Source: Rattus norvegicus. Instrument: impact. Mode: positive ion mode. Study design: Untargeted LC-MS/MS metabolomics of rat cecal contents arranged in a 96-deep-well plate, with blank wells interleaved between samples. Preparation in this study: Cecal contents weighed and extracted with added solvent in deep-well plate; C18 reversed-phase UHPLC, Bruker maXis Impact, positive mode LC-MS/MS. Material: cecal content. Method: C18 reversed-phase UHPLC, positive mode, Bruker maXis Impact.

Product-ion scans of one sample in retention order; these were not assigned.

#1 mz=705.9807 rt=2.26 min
strong (>30%): 644.0074
medium (5-30%): 602.0204 645.0170 646.0242 705.9773

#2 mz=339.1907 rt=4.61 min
strong (>30%): 136.0745 164.0698
medium (5-30%): 110.0711 137.0762 139.1214 165.0722 182.0802 239.1747
weak (<5%): 240.1813

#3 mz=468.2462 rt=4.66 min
strong (>30%): 110.0709 156.0763 344.1731
medium (5-30%): 120.0798 157.0795 285.1571 343.1635 345.1750 466.2875 468.2419
weak (<5%): 84.0814 111.0720 166.0861 187.1434

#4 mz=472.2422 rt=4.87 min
strong (>30%): 180.1008
medium (5-30%): 124.0742 168.0656 181.1044 303.1689 347.1600 348.1599
weak (<5%): 86.0955 156.0741 247.0839 304.1698 351.1781 369.1929 472.2463

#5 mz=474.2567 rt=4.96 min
strong (>30%): 180.1009
medium (5-30%): 181.1024 347.1607 351.1838
weak (<5%): 124.0726 168.0609 247.0858 303.1700 305.1844 369.1941 405.2469 433.1556 451.1640 474.2631

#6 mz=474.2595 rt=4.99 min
strong (>30%): 180.1004
medium (5-30%): 164.0699 168.0594 181.1051 303.1668 347.1560 405.2457 453.2190
weak (<5%): 107.0854 126.0895 147.1140 247.1703 333.1730 351.1807

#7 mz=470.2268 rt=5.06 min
strong (>30%): 345.1436
medium (5-30%): 180.1008 346.1463
weak (<5%): 84.0809 86.0956 135.1089 139.0492 140.0496 145.1024 264.1337 287.1479 347.1534 468.2628 468.2958

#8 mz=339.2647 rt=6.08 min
strong (>30%): 180.0999 224.0573 242.0683
medium (5-30%): 95.0841 181.1031 206.0477 225.0589 321.2563 331.1302 339.2655
weak (<5%): 138.0868 162.0887 240.0489 243.0699

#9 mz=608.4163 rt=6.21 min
strong (>30%): 357.2758 358.2797 447.2393 449.2551
medium (5-30%): 135.1151 161.1318 180.0993 413.2307 431.2473 432.2466 448.2401 450.2586 465.2559 467.2637

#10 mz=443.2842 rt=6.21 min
strong (>30%): 443.2835
medium (5-30%): 133.0965 135.1163 145.0998 147.1157 173.1300 187.1431 213.1595 357.2754 431.2414
weak (<5%): 105.0678 199.1490 271.2019 433.2781

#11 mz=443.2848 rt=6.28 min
strong (>30%): 443.2843
medium (5-30%): 133.1003 159.1141 161.1305 187.1446
weak (<5%): 119.0840 135.1143 149.1313 153.0973 173.1297 175.1457 201.1617 213.1641 221.1497

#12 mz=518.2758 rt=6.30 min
strong (>30%): 413.2327 431.2417 449.2546 467.2630
medium (5-30%): 432.2448 447.2393 450.2598 465.2520 468.2678 495.2629 496.2629 515.3293 515.3632 516.3772

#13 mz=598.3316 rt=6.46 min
strong (>30%): 146.0587 162.0532 190.0472 208.0574 355.2595
medium (5-30%): 147.0611 162.1091 180.1038 191.0532 243.1727 245.1543 356.2623 373.2748 595.3462

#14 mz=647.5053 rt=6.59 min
strong (>30%): 279.2296
medium (5-30%): 95.0839 109.0994 123.1154 137.1318 261.2181 280.2333 297.2389 298.2447 357.2753
weak (<5%): 81.0698 262.2227 315.2471 358.2799

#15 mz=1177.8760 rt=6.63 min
strong (>30%): 357.2759
medium (5-30%): 358.2792 375.2863 376.2896 785.5878 786.5912
weak (<5%): 339.2653 340.2683 359.2822 393.2968 767.5765 768.5814 787.5950

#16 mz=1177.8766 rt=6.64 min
strong (>30%): 357.2758
medium (5-30%): 358.2790 375.2863 376.2892 785.5872 786.5907
weak (<5%): 339.2650 340.2684 359.2819 393.2970 767.5775 768.5796 787.5941

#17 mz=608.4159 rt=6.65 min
strong (>30%): 357.2754 449.2543
medium (5-30%): 358.2791 431.2423 447.2367 450.2573 467.2640 468.2676
weak (<5%): 175.1471 247.1664 339.2667 403.2646 413.2318 432.2473

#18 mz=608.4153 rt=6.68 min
strong (>30%): 357.2758 449.2534
medium (5-30%): 358.2784 431.2433 447.2376 450.2569 467.2632 468.2687
weak (<5%): 215.1763 263.1964 359.2833 413.2312 432.2467 465.2467

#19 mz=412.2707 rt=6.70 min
strong (>30%): 357.2759
medium (5-30%): 107.0852 119.0844 133.0995 135.1135 147.1140 149.1308 161.1313 175.1461 195.1354 201.1620 215.1758 358.2757 397.3061

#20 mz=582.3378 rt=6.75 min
strong (>30%): 146.0580 174.0530 192.0637 355.2590
medium (5-30%): 147.0609 175.0557 193.0687 337.2447 356.2650 357.2679 449.2536
weak (<5%): 227.1766 245.1527 319.2463

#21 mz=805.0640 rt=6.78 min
strong (>30%): 415.2781
medium (5-30%): 357.2756 358.2787 416.2824 433.2890 608.4153
weak (<5%): 412.2733 413.2611 417.2853 434.2925 449.2519 599.4138 608.9186 609.4194

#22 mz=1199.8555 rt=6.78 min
strong (>30%): 415.2781
medium (5-30%): 416.2815 433.2882 807.5681 808.5727
weak (<5%): 413.2619 417.2848 434.2910 809.5745

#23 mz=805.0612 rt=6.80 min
strong (>30%): 415.2782
medium (5-30%): 357.2752 358.2790 413.2629 416.2819 433.2871
weak (<5%): 414.2638 417.2844 434.2919 449.2511 608.4198 608.9139 609.4214

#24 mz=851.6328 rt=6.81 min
strong (>30%): 357.2760
medium (5-30%): 177.1609 339.2648 358.2783 423.3204 441.3304 442.3346 457.2883 459.3427
weak (<5%): 189.1618 203.1783 247.1664 395.3261 460.3425

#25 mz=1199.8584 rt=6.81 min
strong (>30%): 415.2782
medium (5-30%): 416.2812 433.2883 807.5671 808.5723
weak (<5%): 413.2621 414.2654 417.2854 434.2937 809.5732

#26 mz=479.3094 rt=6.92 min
strong (>30%): 479.3094
medium (5-30%): 449.2511
weak (<5%): 184.0695

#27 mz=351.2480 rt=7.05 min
strong (>30%): 123.0423 351.2483
medium (5-30%): 124.0457 137.0558 163.0738 305.2435 307.1933 311.1811 325.2045 329.1952 333.2393 343.2072
weak (<5%): 333.1708

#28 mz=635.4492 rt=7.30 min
strong (>30%): 337.2018 355.2120
medium (5-30%): 338.2064 356.2128 635.4500
weak (<5%): 321.2357 357.2242 373.2179

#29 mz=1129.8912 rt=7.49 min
strong (>30%): 359.2907
medium (5-30%): 341.2801 360.2941
weak (<5%): 149.1304 163.1457 169.1200 195.1347 209.1510 223.1674 249.1815 263.1975 323.2699 342.2848 361.2973

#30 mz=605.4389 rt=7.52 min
strong (>30%): 359.2920 415.2502 433.2595
medium (5-30%): 135.1157 149.1298 177.1598 195.1368 357.2754 360.2939 397.2393 416.2551 434.2593 451.2703 452.2705

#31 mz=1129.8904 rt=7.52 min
strong (>30%): 359.2904
medium (5-30%): 341.2804 360.2950
weak (<5%): 149.1308 163.1454 191.1754 195.1353 209.1523 223.1652 249.1808 263.2007 323.2689 342.2845 361.2986

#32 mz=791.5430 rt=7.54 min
strong (>30%): 433.2590 451.2677 452.2709 791.5414
medium (5-30%): 359.2938 415.2539 434.2676
weak (<5%): 360.2967 399.3247 435.2686 453.2717 755.5270

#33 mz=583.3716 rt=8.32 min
strong (>30%): 583.3696
weak (<5%): 558.0271

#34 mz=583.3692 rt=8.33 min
strong (>30%): 583.3682
medium (5-30%): 117.0894 554.3683
weak (<5%): 389.2275

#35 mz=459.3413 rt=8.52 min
strong (>30%): 165.0867 457.3438
medium (5-30%): 149.0925 166.0943 177.0842 219.1333 299.0508

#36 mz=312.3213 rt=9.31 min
strong (>30%): 312.3205
medium (5-30%): 88.0744
weak (<5%): 85.0986

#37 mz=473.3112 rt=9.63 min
strong (>30%): 305.1256 361.1866
medium (5-30%): 249.0634 306.1275 362.1899 417.2483 418.2570 473.3076
weak (<5%): 250.0647 251.0382 307.1025 363.1685 363.1930 471.3156

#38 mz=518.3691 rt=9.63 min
strong (>30%): 361.1877 417.2485
medium (5-30%): 305.1256 362.1915 418.2529 473.3106 474.3141
weak (<5%): 249.0640 306.1286 361.1341 363.1904 419.2566 475.3216 515.3427

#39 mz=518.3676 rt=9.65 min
strong (>30%): 361.1856 417.2491
medium (5-30%): 305.1266 306.1340 362.1905 363.1933 418.2529 473.3138 474.3080 515.3500 516.3428
weak (<5%): 190.8966 249.0598

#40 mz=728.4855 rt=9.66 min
strong (>30%): 728.4867
medium (5-30%): 115.0730 117.0879 157.1194 175.1302 186.1200 233.1682 331.2025 371.2361 447.2915 505.3261 621.4047 673.7605
weak (<5%): 151.0829

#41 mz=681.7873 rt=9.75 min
strong (>30%): 99.0781 117.0890 157.1210 175.1294 678.4316 679.0981 679.4412
medium (5-30%): 89.0569 97.0624 151.0827 233.1683 505.3274 523.2995 678.7664

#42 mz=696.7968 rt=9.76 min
strong (>30%): 87.0435 99.0778 108.0840 117.0893 157.1183 175.1267 389.2442 438.2773 505.3234 621.4065 693.1112 693.4418 693.7639 694.1162

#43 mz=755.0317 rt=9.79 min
strong (>30%): 99.0778 115.0726 117.0881 175.1297 186.1202 233.1699 371.2347 389.2443 447.2839 505.3242 563.3649 621.4078 679.4575 737.4854

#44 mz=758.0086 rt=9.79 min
strong (>30%): 758.0125
medium (5-30%): 117.0879 175.1282 186.1212 233.1703 389.2431 447.2845 505.3208 563.3643 621.4108 754.8431 755.1714 755.5119 756.4888

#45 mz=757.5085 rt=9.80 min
strong (>30%): 757.5076
medium (5-30%): 117.0871 157.1013 157.1178 175.1275 389.2439 447.2858 505.3260 563.3691 621.4114 679.4464 754.8431 755.1703 755.5035

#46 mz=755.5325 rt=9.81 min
strong (>30%): 99.0786 115.0720 117.0883 157.1169 175.1283 186.1205 389.2415 447.2880 505.3275 563.3678 621.4124 679.4517 737.4908
medium (5-30%): 313.1894

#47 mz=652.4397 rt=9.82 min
strong (>30%): 99.0799 117.0886 133.0826 157.1206 233.1688 331.2017 389.2388 405.2424 419.2512 461.2867 477.2752 649.0795 649.4120 649.7511

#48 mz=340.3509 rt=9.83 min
strong (>30%): 340.3517
medium (5-30%): 88.0738

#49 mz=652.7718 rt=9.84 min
strong (>30%): 87.0443 99.0783 103.0353 117.0884 133.0808 175.1278 389.2375 447.2798 477.2898 505.3214 581.3382 582.3414 649.4181 649.7516

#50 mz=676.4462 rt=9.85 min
strong (>30%): 89.0572 99.0789 117.0881 133.0840 157.1196 175.1297 233.1704 389.2258 425.2506 593.3799 654.4237 654.7621 673.0888 673.4352

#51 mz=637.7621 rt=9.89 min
strong (>30%): 115.0759 117.0874 133.0846 175.1302 284.8075 389.2436 396.2402 447.2850 505.3211 563.3630 634.0557 634.4050 634.7306 635.0752

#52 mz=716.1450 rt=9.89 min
strong (>30%): 87.0414 99.0794 117.0884 133.0807 144.0732 157.1193 166.0880 175.1280 184.8842 679.4326 712.4525 713.1276 713.4561 713.7911

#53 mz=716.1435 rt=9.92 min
strong (>30%): 115.0734 117.0882 175.1330 505.3212 563.3756 712.4628 712.7855 713.1265
medium (5-30%): 99.0803 133.0849 233.1718 431.2714 679.4414 713.4485

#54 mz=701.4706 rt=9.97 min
strong (>30%): 117.0884 175.1296 186.1198 299.0540 355.0636 389.2461 438.2793 447.2857 467.2993 505.3295 563.3649 621.4110 679.4464 697.7760

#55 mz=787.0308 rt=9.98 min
strong (>30%): 787.0310
medium (5-30%): 117.0891 175.1277 233.1709 389.2444 447.2816 505.3255 563.3666 621.4071 679.4476 737.4926 783.5262 783.8527 784.5279

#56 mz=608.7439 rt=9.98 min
strong (>30%): 107.9648 117.0892 175.1305 219.1484 331.2015 389.2432 439.2683 447.2872 505.3318 526.3356 563.3627 565.3414
medium (5-30%): 186.1215 605.3961

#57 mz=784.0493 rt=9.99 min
strong (>30%): 117.0883 175.1290 186.1208 233.1719 389.2464 447.2843 505.3240 563.3691 621.4124 679.4427 737.4852 780.8331 781.1705 781.5046

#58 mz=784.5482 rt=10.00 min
strong (>30%): 117.0882 157.1180 175.1293 186.1197 233.1693 389.2445 447.2841 505.3246 563.3671 621.4098 679.4435 780.8403 781.1719 781.5090

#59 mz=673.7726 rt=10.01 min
strong (>30%): 673.7701
medium (5-30%): 87.0427 89.0581 99.0768 117.0870 133.0835 175.1296 177.1092 313.1954 449.2645
weak (<5%): 233.1669 419.2450 431.2677 446.2769

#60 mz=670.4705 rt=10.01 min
strong (>30%): 117.0881 175.1287 668.0916 668.4266 668.7680
medium (5-30%): 87.0431 115.0737 133.0823 157.1195 233.1664 447.2736 477.2883 505.3237 563.3633

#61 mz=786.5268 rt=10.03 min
strong (>30%): 786.5301
medium (5-30%): 117.0885 157.0995 175.1285 186.1217 389.2480 447.2849 505.3226 563.3665 621.4114 679.4482 737.4858
weak (<5%): 783.8698 784.5312

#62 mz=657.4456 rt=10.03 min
strong (>30%): 117.0886 133.0812 175.1268 535.3325 637.4121 651.4088
medium (5-30%): 89.0559 99.0786 157.1188 233.1734 395.2490 419.2528 453.2924 621.4042

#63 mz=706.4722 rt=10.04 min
strong (>30%): 703.1215 706.4744
medium (5-30%): 117.0886 175.1284 409.2639 438.2837 447.2833 467.2976 505.3283 525.3453 563.3690 679.4524 703.4540 703.7901

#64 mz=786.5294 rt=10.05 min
strong (>30%): 786.5264
medium (5-30%): 117.0888 175.1301 284.8082 389.2390 447.2830 505.3234 563.3635 621.4037 679.4421 737.4841 783.8588 784.1940 784.5179

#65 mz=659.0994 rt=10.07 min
strong (>30%): 659.0936
medium (5-30%): 117.0871 175.1300 186.1200 447.2869 505.3306 563.3641
weak (<5%): 87.0375 133.0829 377.2051 435.2537 537.3145 621.3890 622.4129

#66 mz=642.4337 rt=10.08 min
strong (>30%): 87.0416 99.0783 117.0889 157.1177 175.1263 233.1691 389.2460 419.2495 477.2870 505.3189 506.3301 563.3647 639.4092 640.3976

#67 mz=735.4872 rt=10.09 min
strong (>30%): 99.0772 117.0873 175.1261 177.1084 291.2110 731.7968 732.4672
medium (5-30%): 87.0419 115.0717 133.0807 233.1698 505.3197 695.4457 709.4529

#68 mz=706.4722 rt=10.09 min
strong (>30%): 706.4688
medium (5-30%): 87.0418 175.1285 186.1201 389.2389 409.2576 438.2817 447.2869 467.3007 496.3198 505.3254 679.4461 703.1196 703.4637

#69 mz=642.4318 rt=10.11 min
strong (>30%): 115.0719 117.0864 133.0825 175.1284 177.1054 389.2437 447.2852 505.3188 563.3665 609.3689 621.4042 639.0690 639.3997 639.7437

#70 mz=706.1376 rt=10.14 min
strong (>30%): 117.0874 175.1280 703.1086 706.1352
medium (5-30%): 87.0416 99.0777 313.1934 389.2408 447.2820 467.2930 505.3249 621.4053 679.4462 702.7853

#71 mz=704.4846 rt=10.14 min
strong (>30%): 87.0430 115.0728 117.0891 133.0824 175.1296 186.1186 313.1906 438.2786 447.2822 563.3650 621.4014 702.1075 702.4465 702.7803

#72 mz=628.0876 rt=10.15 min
strong (>30%): 117.0866 175.1295 355.0635 375.2238 389.2470 447.2827 448.2898 505.3230 506.3174 507.3081 565.3398 621.4030 623.3871 625.0241

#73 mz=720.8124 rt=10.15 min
strong (>30%): 99.0781 115.0716 117.0881 133.0835 157.1168 175.1289 233.1694 447.2798 525.3374 679.4382 717.1213 717.4572 717.7878 718.1212

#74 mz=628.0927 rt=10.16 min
strong (>30%): 87.0424 117.0878 133.0829 175.1278 333.1810 355.0595 389.2458 447.2769 468.2844 505.3231 563.3625 565.3432 621.4080 623.3768

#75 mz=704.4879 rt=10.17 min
strong (>30%): 117.0886 157.1177 175.1288 215.1413 233.1684 389.2370 425.2572 447.2788 505.3280 621.4024 679.4495 702.1100 702.4489 702.7834

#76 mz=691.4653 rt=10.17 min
strong (>30%): 87.0425 89.0592 99.0773 115.0752 117.0871 133.0829 157.1176 175.1285 190.8977 233.1699 405.2317 688.1073 688.7787 689.1069

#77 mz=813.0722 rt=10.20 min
strong (>30%): 117.0882 157.1000 157.1181 175.1290 186.1204 233.1712 389.2446 447.2849 505.3264 563.3661 621.4083 679.4486 795.5309
medium (5-30%): 737.4905

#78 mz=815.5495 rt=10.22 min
strong (>30%): 815.5475
medium (5-30%): 117.0884 175.1288 186.1201 389.2437 447.2838 505.3260 563.3655 621.4089 679.4529 737.4869
weak (<5%): 157.1009 157.1184 233.1688

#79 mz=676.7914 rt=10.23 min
strong (>30%): 87.0420 89.0586 117.0881 133.0847 157.1193 175.1288 177.1088 233.1689 521.3190 593.3708 651.4159 673.4272 673.7662 674.4339

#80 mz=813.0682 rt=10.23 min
strong (>30%): 117.0880 157.1162 175.1291 186.1176 233.1685 331.2018 389.2437 447.2845 505.3258 563.3660 621.4046 679.4517 737.4913 756.1514

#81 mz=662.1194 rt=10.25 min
strong (>30%): 115.0723 117.0885 133.0821 175.1290 347.1950 417.2535 447.2777 477.2900 593.3777 637.3888 651.4161 658.7642 659.0987 659.4323

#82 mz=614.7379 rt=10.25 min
strong (>30%): 614.7343
medium (5-30%): 87.0434 117.0889 133.0816 172.1028 175.1284 186.1261 389.2422 446.7820 447.2824 463.2819 475.3113 505.3217 563.3626

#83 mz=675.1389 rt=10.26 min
strong (>30%): 115.0725 117.0878 175.1280 389.2456 447.2924 672.7670 673.0985 673.4340
medium (5-30%): 87.0439 99.0789 157.1175 549.3447 563.3624 621.4205

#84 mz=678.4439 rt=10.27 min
strong (>30%): 678.4435
medium (5-30%): 117.0882 157.1187 675.4437
weak (<5%): 115.0729 175.1296 313.1924 380.2374 389.2449 438.2837 447.2827 483.8001 563.3666 675.9363

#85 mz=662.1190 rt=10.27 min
strong (>30%): 87.0440 99.0794 115.0698 117.0880 133.0804 157.1191 175.1288 419.2599 447.2899 463.2811 593.3753 621.4091 651.4271 659.0988

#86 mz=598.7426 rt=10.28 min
strong (>30%): 115.0714 117.0883 284.8123 313.1896 389.2488 419.2493 447.2852 482.3122 505.3266 535.3342 540.3413 595.6273
medium (5-30%): 453.7988 549.3490

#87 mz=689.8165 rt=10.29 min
strong (>30%): 190.8988 687.4423 687.7745 688.1093
medium (5-30%): 99.0780 117.0884 133.0835 157.1186 175.1288 389.2417 447.2781 505.3197 563.3580 621.4063

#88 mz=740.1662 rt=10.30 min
strong (>30%): 117.0874 736.8118 737.4872 740.1580
medium (5-30%): 99.0788 157.1187 175.1285 177.1084 186.1184 651.4100 736.4845 737.1494 737.8135 738.4973

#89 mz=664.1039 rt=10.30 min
strong (>30%): 664.1027
medium (5-30%): 117.0879 133.0815 151.0823 175.1298 371.2341 389.2428 402.2531 432.2628 433.2706 447.2859 505.3279 563.3666 621.4053

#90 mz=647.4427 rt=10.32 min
strong (>30%): 87.0426 115.0720 117.0884 157.1007 175.1294 233.1709 389.2460 419.2549 433.2638 447.2874 505.3219 607.3875 623.3884 644.0832

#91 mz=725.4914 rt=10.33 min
strong (>30%): 87.0426 117.0888 133.0836 233.1714 722.1323 722.4641 725.4871
medium (5-30%): 108.0839 157.1200 175.1270 447.2800 496.3224 621.4081 722.8068
